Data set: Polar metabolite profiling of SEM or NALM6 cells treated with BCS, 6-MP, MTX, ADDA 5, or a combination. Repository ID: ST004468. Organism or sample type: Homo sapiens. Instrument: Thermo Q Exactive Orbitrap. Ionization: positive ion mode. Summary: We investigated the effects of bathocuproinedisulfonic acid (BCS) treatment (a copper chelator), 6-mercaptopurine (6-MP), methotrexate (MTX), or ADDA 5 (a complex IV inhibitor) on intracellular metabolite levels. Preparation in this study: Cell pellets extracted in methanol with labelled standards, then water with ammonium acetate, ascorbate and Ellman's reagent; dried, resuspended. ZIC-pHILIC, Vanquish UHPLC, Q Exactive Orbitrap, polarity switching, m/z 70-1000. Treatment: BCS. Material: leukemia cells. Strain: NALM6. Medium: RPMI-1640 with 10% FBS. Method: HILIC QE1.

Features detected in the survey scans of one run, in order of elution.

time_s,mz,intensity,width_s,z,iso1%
340,415.028,9.6e4,16,-,-
340,213.098,9.1e4,53,-,-
340,170.044,8.9e4,35,-,-
340,389.032,8.5e4,13,-,-
340,213.123,7.9e4,35,-,-
340,188.128,7.6e4,29,-,-
340,274.066,7.5e4,14,-,-
340,246.108,7.4e4,10,-,-
340,333.128,7.2e4,22,-,-
340,209.055,6.9e4,21,-,-
340,300.216,6.4e4,13,-,-
340,387.165,6.2e4,14,-,-
342,327.118,8.6e4,35,-,-
342,282.132,8.3e4,56,-,-
342,234.148,8.3e4,43,-,-
342,211.180,7.0e4,15,-,-
345,300.068,3.6e5,18,-,-
345,462.361,1.0e5,11,-,-
346,77.091,4.9e5,23,-,-
346,72.081,4.9e5,22,-,-
346,722.509,2.2e5,72,-,-
346,525.280,1.2e5,29,-,-
346,123.096,7.8e4,18,-,-
346,374.362,6.2e4,8,-,-
348,124.098,3.6e5,5,-,-
348,134.081,1.4e5,14,-,-
348,336.140,1.3e5,16,-,-
348,200.055,9.8e4,27,-,-
348,445.381,7.7e4,22,-,-
350,182.044,1.5e5,27,-,-
350,124.103,8.1e4,16,-,-
350,812.610,7.9e4,8,-,-
350,199.144,7.9e4,19,-,-
350,196.005,6.5e4,19,-,-
350,359.371,5.5e4,16,-,-
350,274.091,5.3e4,11,-,-
351,107.060,9.6e4,10,-,-
351,136.050,7.8e4,21,-,-
351,170.096,5.6e4,13,-,-
353,123.079,7.8e5,8,-,-
353,332.060,3.7e5,8,-,-
353,263.087,3.2e5,8,-,-
353,82.052,3.0e5,10,-,-
353,165.087,2.8e5,8,-,-
353,173.165,1.0e5,14,-,-
353,135.101,8.5e4,39,-,-
353,456.916,7.7e4,6,-,-
353,100.039,7.5e4,11,-,-
353,139.987,7.0e4,10,-,-
353,146.117,6.1e4,11,-,-
353,124.108,4.9e4,11,-,-
354,293.097,3.5e5,6,-,-
354,347.071,3.1e5,10,-,-
354,354.042,2.2e5,11,-,-
354,397.144,1.4e5,21,-,-
354,334.112,1.4e5,42,-,-
354,447.123,1.2e5,6,-,-
354,91.724,5.7e4,16,-,-
356,241.154,8.3e5,22,1,14
356,166.072,6.6e5,21,-,-
356,518.256,6.0e5,71,1,43
356,240.109,4.8e5,29,-,-
356,440.943,3.5e5,26,-,-
356,116.066,2.5e5,6,-,-
356,242.124,2.4e5,19,-,-
356,393.149,2.2e5,13,-,-
356,241.117,1.7e5,32,-,-
356,804.941,1.5e5,35,-,-
356,116.064,1.5e5,8,-,-
356,320.078,1.3e5,19,-,-
356,199.999,8.1e4,16,-,-
356,305.141,7.9e4,26,-,-
356,485.219,7.5e4,22,-,-
358,165.051,6.7e5,31,-,-
358,435.219,3.9e5,72,1,37
358,206.077,1.8e5,16,-,-
358,222.055,1.3e5,16,-,-
358,124.071,9.0e4,13,-,-
358,363.139,5.7e4,6,-,-
359,181.028,6.6e5,26,-,-
359,197.000,5.1e5,13,-,-
359,199.001,1.9e5,18,-,-
359,408.971,1.9e5,26,-,-
359,183.061,1.8e5,32,-,-
359,176.139,1.3e5,19,-,-
359,199.039,9.1e4,18,-,-
359,200.996,8.7e4,18,-,-
359,433.330,8.2e4,37,-,-
359,270.147,7.5e4,8,-,-
361,102.127,3.8e5,30,-,-
361,116.076,1.8e5,26,-,-
361,180.086,1.1e5,14,-,-
361,140.002,1.1e5,39,-,-
361,237.163,8.7e4,34,-,-
361,157.170,8.0e4,8,-,-
362,124.123,3.6e5,8,-,-
362,364.124,2.7e5,8,-,-
362,242.113,2.5e5,21,-,-
362,205.118,1.6e5,43,-,-
362,120.061,1.5e5,10,-,-
